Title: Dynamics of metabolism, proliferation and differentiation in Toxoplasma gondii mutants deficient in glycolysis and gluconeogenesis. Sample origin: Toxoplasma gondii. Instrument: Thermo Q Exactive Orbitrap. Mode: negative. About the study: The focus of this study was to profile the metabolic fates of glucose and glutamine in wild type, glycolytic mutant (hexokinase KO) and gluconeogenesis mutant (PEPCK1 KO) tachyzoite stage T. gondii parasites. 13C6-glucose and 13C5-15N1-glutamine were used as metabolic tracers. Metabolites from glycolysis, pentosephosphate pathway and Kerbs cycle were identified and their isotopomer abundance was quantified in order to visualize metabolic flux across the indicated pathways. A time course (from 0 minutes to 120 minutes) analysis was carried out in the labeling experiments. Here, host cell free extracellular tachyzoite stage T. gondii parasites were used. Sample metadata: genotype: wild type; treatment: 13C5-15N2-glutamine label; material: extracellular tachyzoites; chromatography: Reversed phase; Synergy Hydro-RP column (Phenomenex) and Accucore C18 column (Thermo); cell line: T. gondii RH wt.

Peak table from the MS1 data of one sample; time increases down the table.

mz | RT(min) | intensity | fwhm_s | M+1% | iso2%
306.859 | 15.09 | 3.9e4 | 17 | - | -
526.352 | 15.10 | 1.5e5 | 37 | - | -
503.275 | 15.10 | 3.7e4 | 7 | - | -
544.967 | 15.11 | 1.5e5 | 12 | - | -
643.290 | 15.11 | 1.0e5 | 21 | - | -
313.239 | 15.11 | 6.2e4 | 20 | - | -
161.842 | 15.11 | 1.5e5 | 96 | - | -
596.294 | 15.11 | 5.1e4 | 18 | - | -
620.293 | 15.13 | 2.3e5 | 25 | - | -
287.223 | 15.14 | 6.8e4 | 5 | - | -
199.133 | 15.16 | 3.6e4 | 25 | - | -
237.091 | 15.17 | 1.9e5 | 1 | - | -
527.356 | 15.17 | 5.2e4 | 21 | - | -
271.192 | 15.17 | 1.1e5 | 7 | 17 | -
502.339 | 15.18 | 7.8e4 | 9 | 31 | -
413.997 | 15.18 | 4.0e4 | 11 | - | -
551.162 | 15.18 | 3.7e4 | 3 | - | -
195.138 | 15.19 | 1.3e5 | 6 | 17 | -
301.158 | 15.19 | 6.3e4 | 25 | - | -
600.325 | 15.20 | 8.6e4 | 91 | - | -
599.321 | 15.22 | 2.5e5 | 145 | - | -
341.000 | 15.22 | 2.0e5 | 9 | - | -
201.149 | 15.22 | 1.5e5 | 7 | - | -
249.113 | 15.22 | 7.1e4 | 6 | - | -
644.294 | 15.22 | 4.3e4 | 18 | - | -
328.981 | 15.22 | 1.6e5 | 10 | 14 | -
304.862 | 15.22 | 5.2e4 | 35 | - | -
380.258 | 15.22 | 4.5e4 | 14 | - | -
248.856 | 15.22 | 3.5e4 | 2 | - | -
606.304 | 15.23 | 9.9e4 | 9 | - | -
506.326 | 15.23 | 6.1e4 | 33 | - | -
833.611 | 15.23 | 3.6e4 | 9 | - | -
528.287 | 15.23 | 1.9e5 | 7 | 32 | 32
166.832 | 15.24 | 1.5e5 | 63 | - | -
577.327 | 15.24 | 4.8e4 | 7 | - | -
103.919 | 15.24 | 4.7e4 | 41 | - | -
232.932 | 15.24 | 4.2e4 | 22 | - | -
141.055 | 15.24 | 3.7e4 | 19 | - | -
540.321 | 15.24 | 1.1e5 | 6 | - | -
478.294 | 15.24 | 4.9e4 | 7 | - | -
479.338 | 15.24 | 3.9e4 | 4 | - | -
595.290 | 15.24 | 1.5e5 | 41 | - | -
197.118 | 15.24 | 5.0e4 | 11 | - | -
248.887 | 15.24 | 4.2e4 | 14 | - | -
551.162 | 15.24 | 4.0e4 | 6 | - | -
258.916 | 15.25 | 9.3e4 | 44 | - | -
299.919 | 15.25 | 4.2e4 | 3 | - | -
192.928 | 15.26 | 7.2e4 | 50 | - | -
215.009 | 15.27 | 6.0e4 | 6 | - | -
134.048 | 15.28 | 1.1e5 | 4 | - | -
305.079 | 15.29 | 6.2e4 | 1 | - | -
152.059 | 15.29 | 5.7e4 | 2 | - | -
416.075 | 15.29 | 3.4e4 | 12 | - | -
293.176 | 15.29 | 2.9e5 | 6 | 21 | -
187.941 | 15.29 | 9.6e4 | 87 | - | -
521.272 | 15.29 | 5.6e4 | 10 | - | -
128.877 | 15.30 | 1.3e5 | 50 | - | -
122.893 | 15.30 | 5.4e4 | 26 | - | -
350.982 | 15.30 | 8.1e4 | 10 | - | -
249.150 | 15.30 | 4.7e4 | 7 | - | -
554.347 | 15.30 | 4.3e4 | 19 | - | -
163.839 | 15.31 | 1.1e5 | 71 | - | -
483.319 | 15.31 | 3.6e4 | 5 | - | -
158.846 | 15.31 | 3.0e5 | 81 | - | -
520.269 | 15.32 | 1.5e5 | 11 | - | -
136.909 | 15.32 | 9.2e4 | 61 | - | -
305.079 | 15.32 | 7.2e4 | 1 | - | -
152.059 | 15.32 | 5.5e4 | 1 | - | -
501.180 | 15.32 | 5.4e4 | 18 | - | -
269.176 | 15.32 | 4.5e4 | 13 | - | -
531.160 | 15.32 | 3.5e4 | 2 | - | -
324.002 | 15.33 | 9.0e4 | 7 | - | -
170.870 | 15.34 | 2.4e5 | 56 | - | -
212.999 | 15.34 | 5.9e4 | 27 | - | -
252.778 | 15.34 | 5.6e4 | 34 | - | -
657.327 | 15.34 | 5.4e4 | 6 | - | -
254.775 | 15.34 | 3.8e4 | 19 | - | -
367.991 | 15.34 | 3.6e5 | 12 | - | -
205.839 | 15.34 | 1.3e5 | 67 | - | -
362.876 | 15.34 | 5.4e4 | 47 | - | -
189.931 | 15.35 | 4.7e4 | 41 | - | -
646.309 | 15.35 | 4.6e4 | 16 | - | -
180.899 | 15.36 | 2.1e5 | 60 | - | -
966.001 | 15.36 | 3.5e4 | 2 | - | -
141.867 | 15.36 | 9.0e4 | 35 | - | -
421.284 | 15.36 | 4.7e4 | 7 | - | -
645.306 | 15.38 | 1.2e5 | 25 | - | -
368.995 | 15.38 | 4.6e4 | 16 | - | -
592.267 | 15.39 | 4.0e4 | 7 | - | -
172.867 | 15.41 | 1.6e5 | 56 | - | -
583.290 | 15.41 | 8.6e4 | 25 | - | -
188.932 | 15.41 | 6.9e4 | 42 | - | -
227.129 | 15.41 | 4.3e4 | 13 | - | -
104.953 | 15.41 | 3.4e4 | 4 | - | -
544.268 | 15.41 | 5.5e4 | 15 | - | -
144.942 | 15.41 | 5.4e4 | 23 | - | -
283.192 | 15.41 | 4.1e4 | 10 | - | -
238.932 | 15.41 | 3.5e4 | 12 | - | -
568.267 | 15.42 | 1.4e5 | 9 | - | -
477.282 | 15.42 | 1.1e5 | 6 | - | -
126.880 | 15.42 | 1.9e5 | 55 | - | -
569.367 | 15.42 | 6.9e4 | 9 | - | -
336.859 | 15.42 | 5.3e4 | 28 | - | -
553.372 | 15.43 | 3.8e4 | 3 | - | -
138.906 | 15.43 | 3.8e4 | 5 | - | -
577.327 | 15.43 | 3.6e4 | 6 | - | -
509.211 | 15.43 | 4.4e4 | 10 | - | -
191.931 | 15.43 | 3.9e4 | 6 | - | -
782.490 | 15.43 | 3.8e4 | 5 | - | -
102.948 | 15.44 | 4.4e4 | 12 | - | -
187.842 | 15.45 | 8.4e4 | 68 | - | -
558.238 | 15.45 | 6.1e4 | 7 | - | -
187.860 | 15.45 | 1.4e5 | 57 | - | -
181.852 | 15.45 | 5.7e4 | 33 | - | -
266.104 | 15.45 | 1.5e5 | 5 | 21 | -
326.903 | 15.45 | 7.0e4 | 52 | - | -
215.165 | 15.46 | 1.7e5 | 6 | - | -
279.160 | 15.46 | 1.0e5 | 6 | - | -
286.168 | 15.46 | 9.2e4 | 6 | - | -
334.987 | 15.46 | 6.0e4 | 5 | - | -
394.891 | 15.46 | 4.9e4 | 32 | - | -
307.158 | 15.46 | 3.5e4 | 15 | - | -
189.857 | 15.46 | 9.5e4 | 47 | - | -
339.055 | 15.46 | 9.3e4 | 7 | - | -
263.165 | 15.46 | 8.8e4 | 5 | - | -
334.206 | 15.46 | 8.3e4 | 15 | - | -
281.249 | 15.46 | 4.0e4 | 6 | - | -
239.159 | 15.47 | 2.6e5 | 6 | 15 | -
337.058 | 15.47 | 1.3e5 | 6 | - | -
215.009 | 15.47 | 7.8e4 | 2 | - | -
277.133 | 15.47 | 5.3e4 | 5 | - | -
275.136 | 15.47 | 1.5e5 | 6 | - | -
580.267 | 15.47 | 5.5e4 | 10 | - | -
587.375 | 15.48 | 3.9e4 | 16 | - | -
248.856 | 15.49 | 4.5e4 | 12 | - | -
257.176 | 15.49 | 4.0e4 | 8 | - | -
311.223 | 15.49 | 5.0e4 | 10 | - | -
465.319 | 15.50 | 4.2e4 | 11 | - | -
391.286 | 15.50 | 3.6e4 | 5 | - | -
225.061 | 15.50 | 3.4e4 | 3 | - | -
508.208 | 15.50 | 1.4e5 | 48 | - | -
131.070 | 15.50 | 1.4e5 | 416 | - | -
193.877 | 15.50 | 5.1e4 | 30 | - | -
781.493 | 15.50 | 4.3e4 | 4 | - | -
272.078 | 15.50 | 3.8e4 | 2 | - | -
143.864 | 15.51 | 6.2e4 | 34 | - | -
508.269 | 15.52 | 5.6e4 | 10 | - | -
287.223 | 15.52 | 3.5e4 | 7 | - | -
450.300 | 15.53 | 3.4e4 | 4 | - | -
398.266 | 15.53 | 1.4e5 | 6 | 31 | -
436.284 | 15.54 | 4.9e4 | 43 | - | -
237.091 | 15.54 | 2.6e5 | 3 | - | -
104.953 | 15.54 | 3.5e4 | 9 | - | -
560.291 | 15.55 | 5.2e4 | 11 | - | -
309.153 | 15.55 | 3.6e4 | 9 | - | -
548.163 | 15.56 | 1.3e5 | 67 | 44 | -
467.223 | 15.56 | 5.9e4 | 6 | - | -
384.862 | 15.56 | 5.0e4 | 2 | - | -
477.250 | 15.56 | 4.2e4 | 4 | - | -
558.191 | 15.56 | 3.9e4 | 12 | - | -
557.098 | 15.56 | 3.4e4 | 4 | - | -
116.927 | 15.56 | 2.3e5 | 242 | - | -
182.896 | 15.56 | 8.2e4 | 39 | - | -
211.878 | 15.56 | 4.7e4 | 18 | - | -
225.113 | 15.56 | 4.4e4 | 5 | - | -
502.175 | 15.56 | 3.7e4 | 17 | - | -
423.873 | 15.56 | 3.5e4 | 2 | - | -
194.924 | 15.57 | 3.4e4 | 10 | - | -
167.888 | 15.57 | 2.4e5 | 60 | - | -
552.368 | 15.57 | 8.9e4 | 21 | - | -
315.254 | 15.57 | 1.8e5 | 5 | 23 | -
175.920 | 15.57 | 6.5e4 | 20 | - | -
146.922 | 15.57 | 3.9e4 | 3 | - | -
125.023 | 15.57 | 3.5e4 | 8 | - | -
612.332 | 15.58 | 3.0e5 | 7 | - | -
550.159 | 15.58 | 1.1e5 | 70 | - | -
252.852 | 15.58 | 4.5e4 | 3 | - | -
570.284 | 15.58 | 3.4e4 | 3 | - | -
498.180 | 15.59 | 2.5e5 | 66 | 33 | 66
241.144 | 15.59 | 6.6e4 | 6 | - | -
155.070 | 15.59 | 4.4e4 | 3 | - | -
185.949 | 15.59 | 7.5e4 | 57 | - | -
602.303 | 15.59 | 3.9e4 | 6 | - | -
613.335 | 15.60 | 1.1e5 | 6 | - | -
316.875 | 15.60 | 5.5e4 | 11 | - | -
551.162 | 15.60 | 3.7e4 | 6 | - | -
464.279 | 15.60 | 1.4e5 | 7 | 28 | -
215.009 | 15.60 | 6.0e4 | 6 | - | -
445.257 | 15.60 | 3.6e4 | 4 | - | -
305.079 | 15.61 | 8.3e4 | 2 | - | -
152.072 | 15.61 | 4.8e4 | 2 | - | -
255.233 | 15.61 | 4.4e4 | 4 | - | -
463.355 | 15.61 | 4.3e4 | 2 | - | -
316.948 | 15.61 | 4.0e4 | 1 | - | -
179.879 | 15.61 | 3.5e4 | 6 | - | -
594.964 | 15.62 | 3.2e5 | 9 | 14 | -
169.885 | 15.62 | 4.4e4 | 16 | - | -
236.141 | 15.62 | 4.3e4 | 2 | - | -
355.886 | 15.62 | 3.7e4 | 3 | - | -
533.157 | 15.62 | 4.3e4 | 4 | - | -
